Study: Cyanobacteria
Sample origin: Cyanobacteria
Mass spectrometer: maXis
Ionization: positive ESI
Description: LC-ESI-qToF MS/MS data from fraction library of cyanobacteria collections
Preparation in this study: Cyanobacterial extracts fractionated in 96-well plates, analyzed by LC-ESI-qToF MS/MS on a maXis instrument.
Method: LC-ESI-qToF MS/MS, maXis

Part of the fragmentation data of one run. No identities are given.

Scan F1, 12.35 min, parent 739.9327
737.585=999 685.438=850 295.121=354 462.291=354 736.527=354 181.119=347 669.183=340 481.325=333 684.704=333 332.309=326
606.519=319 711.495=319 506.982=312 600.506=312 737.497=312 674.371=305 736.659=305 314.144=298 672.492=298 243.124=291
527.358=291 669.968=291 699.461=291 173.078=284 481.294=284 664.425=284 336.183=276 511.410=276

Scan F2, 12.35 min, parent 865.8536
797.479=999 798.488=428 799.491=181 797.588=124 863.488=122 592.267=94 201.073=89 133.064=86 613.448=85 729.822=80
679.492=74 801.551=73 581.378=66 379.849=65 455.186=65 537.326=64 304.183=62 495.586=62 583.244=62 231.097=61
262.888=61 582.340=61 583.393=61 864.060=61 199.124=60 288.993=60 598.494=60 281.059=57

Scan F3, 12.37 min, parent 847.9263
779.565=999 780.569=541 781.572=148 844.710=129 497.308=119 801.544=103 189.139=101 843.700=89 523.337=78 781.663=68
294.933=63 231.085=61 844.603=57 186.138=55 845.526=53 189.081=51 498.311=48 524.328=48 580.426=48 188.081=47
265.255=47 339.284=47 188.135=46 602.464=46 183.107=45 226.963=45 284.066=43 537.294=43

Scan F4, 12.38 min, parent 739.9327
737.571=999 736.544=899 737.527=770 736.639=760 495.259=630 173.159=580 723.590=559 538.581=550 707.838=540 199.102=510
683.586=510 607.399=500 177.112=490 142.939=460 237.150=450 311.294=450 561.489=450 705.601=440 711.055=440 702.264=430
675.452=420 725.523=410 243.123=400 614.524=400 621.444=400 681.003=400 703.641=400 736.492=400

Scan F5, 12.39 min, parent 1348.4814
685.435=999 686.434=458 687.434=84 685.210=44 626.858=44 618.912=41 634.899=41 685.559=41 980.063=41 828.726=39
935.505=39 690.549=36 959.435=36 584.157=35 639.978=34 686.362=34 686.591=34 703.414=34 703.451=34 726.442=34
663.436=33 683.310=33 691.276=33 780.553=32 754.541=26 753.543=25

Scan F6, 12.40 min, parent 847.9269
779.567=999 497.308=480 780.568=477 844.709=292 523.323=286 781.570=253 801.534=129 801.587=117 498.314=101 844.591=96
712.022=93 188.132=91 845.712=91 779.278=89 263.072=86 311.270=86 518.273=86 845.078=84 143.130=82 189.137=82
258.138=82 281.259=80 451.231=80 845.572=80 494.547=77 791.760=77 186.108=75 199.169=73

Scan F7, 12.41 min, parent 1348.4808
685.438=999 686.439=305 687.443=275 566.916=79 685.557=73 692.815=69 533.767=68 663.503=68 840.540=62 779.662=60
795.521=60 690.434=59 456.878=58 683.383=58 764.045=58 805.582=58 430.912=56 907.481=56 557.259=55 703.434=55
305.313=53 935.482=53 684.893=52 688.453=52 686.565=50 782.593=50 797.487=47 1344.866=45

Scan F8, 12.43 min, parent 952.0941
753.550=999 815.409=766 950.568=698 226.951=602 567.528=602 696.015=543 805.577=543 223.100=533 289.141=514 685.447=514
214.110=504 413.238=495 158.105=475 291.156=475 950.460=466 289.234=456 676.483=456 812.607=446 291.197=436 146.111=427
658.516=427 678.223=427 708.510=427 948.722=427 949.716=427 291.119=417 476.397=417 676.877=417

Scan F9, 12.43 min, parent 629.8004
373.282=999 561.397=653 627.372=410 362.921=375 627.322=375 374.277=341 344.868=318 242.723=289 122.092=283 123.119=283
203.166=277 235.127=266 346.307=260 373.120=260 583.514=260 340.290=254 345.016=254 351.307=254 617.429=254 142.935=243
322.974=243 294.934=237 611.441=237 345.238=231 375.154=225 506.509=225 554.482=225 592.223=225

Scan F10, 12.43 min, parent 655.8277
373.283=999 374.277=480 591.502=429 405.268=387 588.501=387 108.082=285 653.426=263 653.477=238 284.818=229 262.263=208
410.198=208 585.496=208 109.059=204 530.325=204 652.439=204 295.255=195 585.352=191 609.573=191 398.832=187 611.958=178
185.075=174 217.172=170 329.201=166 557.515=166 587.482=166 228.134=162 425.249=162 452.432=162

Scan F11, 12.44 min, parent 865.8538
797.485=999 798.484=502 799.491=229 863.635=98 793.532=94 201.073=90 270.991=88 863.495=86 819.492=67 862.720=67
802.539=66 861.644=66 549.383=64 801.572=64 456.297=61 863.119=61 296.317=58 329.202=58 823.450=56 294.935=54
525.261=54 528.262=54 593.280=54 661.498=53 698.360=53 407.206=52 445.319=52 806.602=52

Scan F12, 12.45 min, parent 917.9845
551.267=999 552.272=602 779.572=229 553.281=199 607.263=199 639.290=139 580.272=120 832.567=120 226.953=98 640.286=96
914.752=96 554.279=94 383.953=92 579.259=86 686.432=86 772.585=86 257.099=81 258.107=79 830.574=77 867.864=70
165.156=69 915.707=69 259.150=66 447.166=66 601.216=66 780.575=65 480.254=63 831.571=63

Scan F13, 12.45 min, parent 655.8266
373.282=999 374.285=603 653.418=298 588.503=232 653.516=216 234.221=184 591.500=178 410.203=171 652.418=159 356.115=155
611.565=155 144.933=152 257.165=152 423.221=152 380.347=149 375.305=143 104.107=136 170.959=136 294.238=133 514.536=130
311.302=124 621.491=124 652.272=124 305.290=121 387.310=121 653.613=121 400.233=117 257.209=114

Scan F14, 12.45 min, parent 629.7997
373.283=999 627.515=228 627.421=223 387.298=204 626.600=183 351.319=151 251.803=148 307.163=146 566.880=135 362.266=125
562.396=125 369.681=122 615.528=122 615.587=122 343.171=119 561.395=119 322.660=117 345.275=117 349.306=117 105.067=114
189.131=109 374.287=109 362.927=106 314.266=103 347.245=103 401.320=103 614.520=103 122.093=101

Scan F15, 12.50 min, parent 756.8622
712.384=999 753.552=956 754.556=724 713.391=459 711.392=203 714.382=199 685.438=178 688.451=166 689.515=150 226.987=121
269.795=113 754.397=111 84.054=107 226.951=103 179.141=98 504.411=98 231.081=94 535.405=92 699.889=92 497.317=90
545.383=88 499.311=86 441.039=84 714.727=84 159.072=80 193.130=80 389.257=80 621.426=80

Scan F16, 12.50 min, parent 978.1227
839.490=999 226.952=943 841.495=484 840.500=454 973.701=419 975.481=393 362.929=373 315.221=348 634.878=343 974.699=343
779.548=318 976.476=318 583.247=308 975.701=298 228.955=277 702.843=267 185.045=262 189.084=257 631.276=247 838.909=247
906.812=247 908.500=242 973.775=242 167.174=232 881.196=232 907.606=232 647.476=227 663.432=227

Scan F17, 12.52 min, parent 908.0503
908.051=999 839.858=454 227.050=401 840.867=226 631.526=175 841.865=152 363.084=132 583.505=131 567.138=123 632.530=116
499.121=87 906.083=84 703.178=82 431.102=79 771.199=79 599.488=72 772.176=69 797.844=68 842.042=66 905.080=66
838.042=63 299.308=62 437.412=60 450.677=60 553.480=57 585.508=57 623.710=57 774.961=57
